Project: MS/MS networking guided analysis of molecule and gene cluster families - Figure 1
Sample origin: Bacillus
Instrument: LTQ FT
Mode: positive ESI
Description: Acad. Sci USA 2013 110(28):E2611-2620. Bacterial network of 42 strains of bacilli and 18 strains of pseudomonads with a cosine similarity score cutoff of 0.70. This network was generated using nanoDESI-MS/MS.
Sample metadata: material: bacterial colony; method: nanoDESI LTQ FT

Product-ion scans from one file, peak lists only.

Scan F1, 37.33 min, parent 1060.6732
391.3889 10
463.3324 27
464.3309 16
479.3208 11
594.4587 12
595.4328 19
707.5444 38
708.5669 71
709.4758 23
723.4528 34
724.4777 11
743.6164 17
744.5786 11
814.6188 25
815.5393 100
816.4973 75
817.5623 28
830.4956 11
945.8441 12
946.6738 36
947.6221 34
948.6383 12
987.7793 23
988.6486 24
1031.6266 14
1032.7189 15
1041.5662 38
1042.6750 34

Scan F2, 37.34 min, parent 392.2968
118.1313 11
140.1849 8
172.1841 10
173.2023 8
190.2207 8
210.2135 20
215.1929 26
232.1824 12
233.2528 18
243.2147 12
250.1476 9
252.2800 10
253.2263 7
271.3306 11
272.1978 45
273.2310 33
274.2122 42
276.3396 9
319.2700 13
345.3835 26
347.3607 8
354.3629 12
355.3058 10
360.3281 9
371.2576 100
372.2897 99
373.2851 51
382.0553 11

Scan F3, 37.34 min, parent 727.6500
421.3322 11
483.4884 10
543.1789 12
552.3696 10
564.5459 13
579.2994 14
580.2078 11
581.2631 11
597.2736 29
598.2411 15
599.4418 19
607.2862 20
610.6415 10
611.5697 17
612.7300 10
613.5302 14
662.3314 9
663.9209 10
666.3642 10
681.8118 14
682.5153 22
683.3970 16
684.5455 23
706.0339 10
708.3541 67
709.3516 100
710.3370 74
711.3589 9

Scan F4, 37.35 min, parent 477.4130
202.1984 8
226.1852 12
248.2622 7
278.3185 7
294.3253 8
305.2682 11
316.2245 15
326.8452 9
329.2474 9
333.3480 8
347.2430 13
348.2544 14
356.2298 8
361.3272 11
362.1799 7
363.2948 8
364.3258 9
369.1547 10
387.2367 95
405.2188 17
416.3053 9
432.3861 21
440.3141 13
441.3756 10
458.3333 100
459.2911 87
460.2774 25
477.4098 12

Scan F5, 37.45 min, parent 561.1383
219.0715 17
398.2201 29
408.0444 12
413.2891 17
428.2536 16
429.2787 24
430.1834 11
431.3698 12
432.4066 12
434.8338 10
440.2465 23
441.1707 10
445.4641 20
454.8588 12
460.4625 12
465.2001 15
470.9269 10
499.8833 15
501.3885 24
516.2990 22
518.5206 28
525.2056 10
530.2697 18
531.3153 14
542.2227 100
543.3190 60
544.3864 42
550.8720 12

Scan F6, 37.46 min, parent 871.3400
367.2179 5
527.1897 66
528.1751 100
529.3386 10
642.4042 4
724.4978 3
725.3403 3
739.1863 3
741.3130 5
742.2849 6
750.2377 4
751.3108 5
754.0612 4
755.3945 4
756.4036 5
757.4573 4
809.4668 4
810.3975 6
826.4092 6
827.3453 8
828.4591 5
834.2439 3
835.3380 3
851.9908 8
852.7750 19
853.5868 17
854.3218 10
855.5215 4

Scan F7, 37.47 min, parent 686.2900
343.2295 22
344.1561 26
434.3430 30
456.2509 18
505.4582 22
507.1225 14
514.4993 16
515.2233 16
523.2382 19
524.3850 14
525.2466 20
527.3438 36
528.2700 14
529.2892 20
540.4042 15
554.2567 18
571.4104 19
572.3936 18
626.4203 15
642.5414 29
643.4125 15
649.2855 15
650.4634 18
667.2627 61
668.3296 100
669.2656 56
670.2883 14
676.6202 19

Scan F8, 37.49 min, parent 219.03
118.1545 15
133.1316 2
147.9871 27
155.1554 9
158.1134 4
171.9693 4
175.0465 33
176.1359 11
179.1895 3
182.0898 5
183.0726 5
184.0554 8
193.8399 2
197.1053 6
200.0995 100
201.1947 99
202.1385 4

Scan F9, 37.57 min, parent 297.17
140.1619 62
179.0914 10
206.1108 10
207.1666 18
208.1863 27
209.2570 8
225.2080 45
226.2514 42
236.1799 18
237.1010 58
238.0637 9
239.2010 12
250.1858 24
251.1516 21
252.1922 86
253.1523 23
254.1338 19
260.1930 19
261.2299 13
266.1389 13
267.2680 11
268.2375 9
278.1926 100
279.1633 82
280.1595 43
281.2366 10
287.1858 11
288.0052 14

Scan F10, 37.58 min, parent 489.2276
276.0152 8
323.3436 7
326.2087 14
327.2773 9
341.2947 13
357.3405 13
360.3543 7
367.9214 13
369.0054 14
371.2715 8
375.4146 14
390.3095 7
398.2588 11
399.3249 9
428.2442 12
429.3058 10
430.2509 9
444.3888 21
445.4529 8
446.4132 7
452.1756 9
453.4516 14
459.3896 8
470.3317 100
471.2910 63
472.5067 11
479.2359 22
479.9332 8

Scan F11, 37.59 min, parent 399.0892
219.1152 5
250.1049 100
251.2464 5
252.1306 4
264.0226 5
265.2256 4
267.2324 7
270.2404 4
279.2531 4
284.3511 7
285.2070 3
286.2044 8
293.2275 4
298.2176 46
301.2211 3
308.2974 6
309.1572 7
310.2970 3
336.2809 10
339.1272 3
354.2004 7
355.2905 5
362.3321 3
363.4112 4
380.2769 41
381.2646 40
382.2271 24
389.6687 7

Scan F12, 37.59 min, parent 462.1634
234.1652 3
301.2291 4
313.2552 3
331.3218 6
332.3569 3
333.3324 4
342.1606 3
345.3784 7
346.2914 7
347.2264 4
348.2831 3
362.2531 3
365.2472 4
372.3644 3
373.2481 6
401.2682 6
402.3605 4
417.3018 4
418.3388 11
419.1806 4
426.2821 6
427.4020 11
428.4266 4
443.3423 13
445.3030 100
446.3252 28
452.5474 5
453.7101 7

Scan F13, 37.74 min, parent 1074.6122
479.2528 14
480.4196 9
610.4833 7
708.5840 11
723.4072 34
724.4855 45
725.5170 19
759.6376 12
830.5081 29
831.4871 100
832.5254 48
833.5875 19
961.7452 14
962.6453 38
963.5415 20
964.5525 7
976.7244 8
977.5652 7
1003.7075 29
1004.7023 19
1005.6080 7
1031.5421 17
1032.6943 13
1047.6438 20
1048.6094 10
1057.7242 43
1058.6912 38
1059.7067 12

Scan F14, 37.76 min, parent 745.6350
226.1569 14
281.2081 25
299.0242 23
333.3061 16
390.3147 14
392.2436 13
396.4662 21
408.4991 26
416.1490 14
431.1354 14
441.6691 25
443.7112 30
446.4048 38
469.5141 18
487.5502 16
522.0356 15
526.4314 15
545.5785 13
552.7450 21
582.7156 13
598.2380 26
615.5165 13
644.6766 15
698.2263 63
707.6425 33
724.7209 90
725.6892 100
726.6960 60

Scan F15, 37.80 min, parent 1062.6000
710.6114 17
723.3522 23
724.5299 26
725.5640 14
816.7128 25
817.5470 67
818.5988 21
819.5479 16
831.4924 23
947.8885 21
948.7330 24
949.7039 17
961.8368 15
962.7377 17
975.0977 11
977.4684 17
989.8914 17
990.8057 17
1015.7384 17
1017.0475 12
1017.8054 32
1018.9482 19
1032.9095 10
1033.7806 11
1043.0149 12
1043.7648 100
1044.7660 100
1045.6827 20

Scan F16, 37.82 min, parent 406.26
222.2622 11
237.2692 2
248.2135 3
250.1962 14
251.1960 3
264.3250 12
266.2599 6
278.2530 20
279.1736 3
280.2816 10
291.2767 3
292.2786 24
293.2969 10
294.3152 11
318.2704 2
320.3316 12
347.3580 9
348.3555 20
359.2487 2
362.3340 8
371.4240 7
372.3329 4
376.6562 4
377.4428 3
387.2989 25
388.3578 100
389.3331 35
390.1991 16

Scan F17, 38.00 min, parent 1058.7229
391.3652 16
463.3326 40
464.3592 8
481.2937 9
594.3874 25
595.4625 6
618.5098 4
671.6274 6
707.5388 83
708.5134 22
716.6110 5
717.5585 5
742.6085 23
743.6406 8
814.5426 100
815.5265 41
832.5924 9
945.6022 43
946.5682 19
960.6956 5
986.6863 23
987.6984 8
1014.7177 5
1030.7482 13
1031.6754 6
1039.7802 10
1040.6870 34
1041.7815 13

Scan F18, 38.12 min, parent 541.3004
356.4022 8
379.2703 21
409.2343 11
410.2089 11
411.2729 14
412.3488 17
421.3290 9
425.4276 13
426.2960 9
427.2632 12
428.3788 8
440.9166 8
444.2046 12
469.3874 9
480.2357 14
496.2701 14
497.0888 9
498.5580 14
504.3720 9
505.4301 8
508.9848 10
510.1787 9
511.2978 11
512.3888 9
522.4016 100
523.2662 54
524.2252 61
525.1604 13

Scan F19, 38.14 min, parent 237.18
95.1149 3
113.0339 3
121.1500 3
149.1272 2
159.1646 11
161.2101 21
163.1201 3
173.2224 3
179.1996 3
180.2183 3
191.2265 3
201.2045 100
219.1769 72

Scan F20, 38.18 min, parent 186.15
125.1655 4
139.0979 5
167.1330 37
169.1823 100

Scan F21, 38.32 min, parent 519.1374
221.1457 3
281.1663 100
299.0226 11
415.1335 6
502.9128 61

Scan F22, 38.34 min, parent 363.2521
149.1049 97
219.1836 6
225.1948 5
235.1306 7
246.2198 66
247.1045 100
249.1972 5
257.2427 4
263.0018 5
265.0325 48
273.8142 10
276.2621 7
299.9068 5
305.2366 9
306.2828 9
315.8217 4
316.9792 10
318.2996 16
319.3098 17
327.3326 5
328.2693 5
329.3845 6
333.3129 7
337.0472 4
344.2760 47
345.2734 59
346.3562 39
347.3504 11

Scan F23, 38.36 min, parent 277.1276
84.0950 4
140.1347 3
157.0920 3
158.0593 5
175.1348 3
179.9413 2
187.2164 4
192.0419 3
203.0475 84
217.2505 7
221.2014 4
222.9578 6
230.1796 11
230.9469 41
232.2404 9
235.2752 44
240.2642 4
258.1904 62
259.3116 100

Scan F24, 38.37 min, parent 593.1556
350.8768 3
405.3320 3
422.2061 4
435.3816 4
436.4115 3
450.4334 3
463.3007 4
464.3563 6
477.4014 6
478.2973 6
479.3965 3
480.3342 4
493.5387 4
494.5862 3
520.6843 6
531.9290 4
532.7281 3
534.4395 6
546.4458 6
547.2523 3
548.2496 6
549.3727 5
550.3475 4
556.6199 4
562.4048 4
574.5625 100
575.5112 31
576.4255 4

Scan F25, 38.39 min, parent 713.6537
429.2796 14
467.3838 10
527.2718 35
535.2413 12
543.2025 17
550.2908 13
551.2535 14
566.1845 13
579.3194 11
583.3711 12
584.4166 14
585.3574 11
591.9338 12
594.2737 10
597.3796 14
599.5062 17
624.0851 11
632.8598 11
652.3555 19
668.1822 15
669.3190 24
670.5841 17
678.2854 13
684.2670 12
694.3760 60
695.4143 62
696.4486 100
697.3911 21

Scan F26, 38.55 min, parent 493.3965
366.3770 2
380.4283 2
392.4720 3
434.4230 2
448.5096 3
456.4164 4
457.4795 5
474.5160 100
475.5207 28
476.5295 8

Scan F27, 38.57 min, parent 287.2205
125.1481 6
143.1075 3
144.8512 4
161.0460 4
163.0402 5
175.1950 20
185.0393 5
186.9727 8
199.2077 100
203.0665 5
204.0561 3
205.0999 3
208.2523 3
209.1972 3
213.2534 6
223.1995 18
225.1165 14
227.1532 5
229.0106 10
231.1899 4
240.2122 8
241.0910 21
245.1749 4
259.2617 5
268.2390 16
269.3088 67
270.2437 22
271.1781 17

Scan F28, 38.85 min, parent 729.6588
376.2990 14
440.4702 11
569.1108 14
630.8755 19
631.7620 19
632.8876 17
644.0437 18
644.9666 100
645.9485 35
646.9537 49
648.7505 32
660.7913 64
661.9324 41
662.8844 28
672.8226 59
674.8397 86
684.7725 66
685.9009 20
686.8441 35
688.6288 24
689.9869 11
690.9127 39
692.4354 12
704.7538 24
710.7670 90
711.7574 36
712.4347 27
713.0709 31

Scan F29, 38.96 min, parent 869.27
376.4054 5
428.4901 5
435.7189 6
446.3313 6
448.4895 6
462.5214 4
477.6667 4
478.5406 4
500.4587 5
516.2870 5
526.2665 15
527.2521 70
739.7015 4
751.3468 4
753.9629 4
808.3873 8
809.3173 8
810.5282 5
821.9189 6
822.8723 5
823.8394 9
825.4847 9
832.6962 8
833.6958 6
849.7684 35
850.8636 94
851.9175 100
853.1505 10

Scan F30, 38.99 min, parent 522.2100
299.1461 6
359.1929 6
375.3279 6
392.2506 6
393.3954 8
401.1998 14
405.3181 6
406.3409 10
408.2259 9
409.2495 10
421.4603 7
423.3158 6
435.3284 7
449.3509 7
461.3009 15
463.4459 15
475.2968 14
477.1449 18
478.2817 15
485.3320 11
486.4512 7
491.5385 8
502.7493 49
503.4324 100
504.4090 52
505.3302 8
512.0426 7
520.6301 25

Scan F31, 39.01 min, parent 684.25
222.8834 7
249.0255 11
269.1784 7
278.2999 8
285.2734 12
324.1309 7
325.1848 7
341.1574 61
341.9973 14
355.0780 32
356.3879 7
358.8904 30
429.1406 100
430.1716 43
431.1962 7
445.7808 9
502.7650 7
507.4030 8
527.4048 12
552.3376 7
558.0710 7
559.6041 17
583.4012 9
625.4299 9
647.3837 7
652.7786 8
666.4431 25
667.5571 9

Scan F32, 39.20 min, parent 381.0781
139.1342 5
175.1058 12
185.2288 7
221.1402 6
221.9308 5
227.2798 7
232.1605 5
245.1533 5
250.2909 5
251.2074 5
255.2978 5
263.9936 7
282.2708 10
284.2994 5
292.2359 12
309.2707 7
320.1942 6
321.1833 7
325.2760 6
334.2038 6
335.7362 10
346.2436 13
347.3511 7
350.2855 16
352.7824 8
362.4385 70
363.2828 100
364.2995 34

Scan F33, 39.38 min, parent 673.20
363.3880 12
405.4865 12
410.2219 10
414.1728 10
457.4085 14
476.3849 11
485.7348 16
501.4309 15
504.3340 14
508.5628 12
528.6959 10
543.4772 10
555.6042 11
573.6936 13
579.3876 11
610.2972 19
616.6178 12
625.7925 10
626.7525 19
627.6487 17
629.0453 10
637.8186 17
642.4406 11
653.6747 29
654.6658 100
655.5923 81
656.4508 56
664.1782 11

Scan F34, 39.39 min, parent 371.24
122.0396 2
140.1202 2
175.0949 2
215.1895 5
232.2774 11
250.1194 100
251.2695 12
254.1737 49
256.2057 2
257.2886 2
270.1401 3
273.3047 2
281.2434 6
301.2512 2
312.0072 3
327.2106 2
328.2653 4
342.1938 2
352.2529 9
353.1965 20
354.2988 15

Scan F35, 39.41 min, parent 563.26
434.4154 5
435.3511 5
447.2680 4
448.2119 4
448.9807 6
474.4450 4
489.4471 5
491.4811 8
500.4370 4
501.3269 4
502.4606 6
503.3510 4
504.4535 4
505.4264 8
516.4939 5
517.4034 6
518.4728 6
519.3901 7
526.4567 8
527.5805 4
532.3716 4
533.4244 4
543.8523 8
544.5945 100
545.5302 71
546.3253 19
553.1008 5
554.1624 5

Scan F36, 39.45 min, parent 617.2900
445.4588 14
446.2708 10
454.3028 17
455.2803 13
468.2182 11
469.3257 16
470.3342 16
479.3373 13
485.2405 10
487.2855 16
488.3917 11
496.3686 10
499.3877 11
501.2698 20
502.2695 15
503.2218 18
526.6263 10
554.3593 10
557.3020 12
572.2662 23
580.2723 11
581.2731 10
586.1996 12
594.7610 11
598.3782 100
599.3254 74
600.2900 30
607.3192 17

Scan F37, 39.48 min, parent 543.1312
201.0482 19
293.1990 28
363.2371 27
381.2527 17
396.2977 10
409.1275 39
410.2831 11
411.4102 11
422.4865 13
423.3622 10
425.3658 10
426.4214 9
427.3767 18
443.1213 11
444.2729 100
445.2859 19
446.4064 9
454.7597 9
498.4381 15
506.2131 9
507.2591 12
523.6106 19
524.3744 69
525.2917 58
526.3422 32
527.4136 9
533.2773 9
534.1991 11

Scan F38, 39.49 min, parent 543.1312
365.1069 100
366.2796 3
382.3381 4
383.3179 8
389.4051 3
413.2498 4
414.3507 4
417.4206 3
428.2681 3
430.4013 6
446.1915 8
447.3298 5
455.1393 3
482.3058 3
484.2891 3
485.3703 4
486.4424 3
499.4684 3
500.3582 4
508.3738 4
509.2813 3
510.3226 3
525.6701 10
526.5455 25
527.4166 24
528.3091 29
529.3436 5
534.9130 3

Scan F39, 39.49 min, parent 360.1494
147.1716 28
175.2274 17
195.1907 11
226.2747 10
227.2567 12
228.2265 20
229.2440 20
239.2001 15
240.0578 9
243.1912 10
244.1760 18
245.1552 13
246.1759 18
247.2823 9
269.1744 9
299.0005 100
300.1439 29
314.6666 13
325.2605 26
326.3130 13
329.3602 12
330.2687 11
341.2296 67
342.1625 64
343.1909 59
344.2780 14
351.2973 15
352.0655 9

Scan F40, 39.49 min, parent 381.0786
180.2038 2
202.0993 44
203.0612 100
251.2710 3
268.1682 5
269.3049 3
292.2357 2
310.3730 2
339.3053 4
364.1817 11
365.4198 14
366.2379 34
367.3183 5
373.3538 4

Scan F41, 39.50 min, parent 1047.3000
464.5040 9
543.3098 100
595.4830 10
692.6096 13
694.4972 12
695.5763 10
707.8062 12
708.4942 29
709.3942 16
723.6570 24
729.6360 12
801.5857 37
802.6213 31
815.6299 26
816.6495 12
914.9648 10
919.5920 10
933.4716 18
934.6200 11
946.5385 15
990.1862 14
1002.3024 15
1003.2706 15
1011.5598 11
1017.8367 29
1027.7213 16
1028.4421 33
1029.2277 17

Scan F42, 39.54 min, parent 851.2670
347.2009 12
365.1750 5
467.2831 3
509.2210 65
510.3013 8
527.2405 35
528.3668 4
629.2643 9
671.2423 88
672.3158 11
689.2495 100
690.2933 14
731.3113 11
761.2838 3
791.2736 92
792.2274 16
832.7781 4
833.3960 10
834.2949 4

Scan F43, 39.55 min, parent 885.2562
381.7492 14
543.1193 67
544.1764 100
545.2720 36
645.3745 24
646.3419 10
659.4991 8
688.9750 10
725.4287 9
740.2458 10
753.3997 7
755.4178 9
757.3159 10
759.3794 10
767.2092 11
770.4596 12
772.4656 14
811.7677 8
824.3972 13
840.6371 14
842.2242 15
843.3451 16
851.3146 13
867.5439 18
868.3615 32
869.3080 53
870.3336 55
871.5492 12

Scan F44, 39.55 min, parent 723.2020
382.2281 12
496.2193 9
527.3067 15
562.2139 9
563.3391 7
577.3640 11
579.3799 11
591.6063 11
593.2252 9
595.3079 16
596.4314 17
604.3408 13
606.4326 8
609.2535 20
611.4693 14
634.3895 8
662.3629 9
664.3595 9
679.7552 8
680.4082 34
681.4447 17
688.2824 9
694.3810 11
695.3263 10
702.1680 10
706.3147 100
707.3121 62
708.4371 23

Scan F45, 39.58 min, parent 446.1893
328.2071 5
330.2060 14
331.2520 3
355.3326 5
411.2511 5
428.5246 17
429.2650 100
430.3497 20

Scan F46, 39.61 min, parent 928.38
422.7228 13
423.6683 18
424.3303 97
425.2983 23
504.2790 83
585.1841 26
586.0774 19
684.6003 18
698.3975 13
701.4434 13
782.3885 16
796.5370 17
797.4998 12
798.3983 19
799.4309 13
811.5073 13
812.6086 18
814.3931 18
882.5338 18
883.5421 33
884.6140 34
893.5276 13
894.5483 12
908.7004 66
909.4908 64
910.4299 100
911.3245 85
912.3800 17

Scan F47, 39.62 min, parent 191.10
126.1100 2
128.1566 5
131.1711 3
148.1280 2
155.1255 6
172.1037 24
173.1236 100
174.2020 11
181.1237 4
182.1550 3

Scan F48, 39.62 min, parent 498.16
269.2822 13
317.2116 9
335.2469 18
336.2475 8
350.2556 13
351.2520 33
364.1843 12
365.1221 12
366.2416 16
368.3297 17
369.3253 16
377.1231 49
378.2225 20
382.2582 21
383.4680 15
384.2934 40
398.2552 23
435.2638 9
437.0617 46
453.3870 27
454.4930 11
461.2824 9
462.2568 8
467.0439 8
479.2649 100
480.2834 82
481.3131 22
488.0848 10

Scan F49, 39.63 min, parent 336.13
129.1536 7
199.1805 19
204.1475 10
205.1333 8
215.1632 7
217.2516 7
218.1720 15
237.1823 6
244.8251 11
245.9536 10
247.1754 19
255.1382 6
261.1481 5
264.1380 6
271.1505 6
275.0510 44
276.1697 8
289.1704 10
290.1264 9
291.1709 15
292.2558 9
299.2876 6
300.2459 5
305.2888 8
317.1677 100
318.2119 51
319.2227 20
320.3756 6

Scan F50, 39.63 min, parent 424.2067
176.1394 2
232.1688 11
233.2250 17
234.2670 3
250.2181 37
251.2196 60
252.2247 7
349.2199 2
372.2329 9
373.2599 3
390.2469 5
391.2220 7
407.3058 45
408.2461 100
409.2647 14

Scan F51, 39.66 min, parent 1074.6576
407.3374 3
479.3015 18
610.3708 14
634.3856 4
687.5575 3
723.4615 67
724.5306 10
732.6553 4
733.5435 4
758.5840 16
829.9459 10
830.5865 100
831.5339 24
848.4335 5
931.6104 4
960.8119 5
961.6307 34
962.6747 10
975.5696 4
976.6525 6
1002.6808 21
1003.6820 5
1030.6666 3
1046.5573 17
1047.7053 4
1055.8483 6
1056.6652 15
1057.6002 4
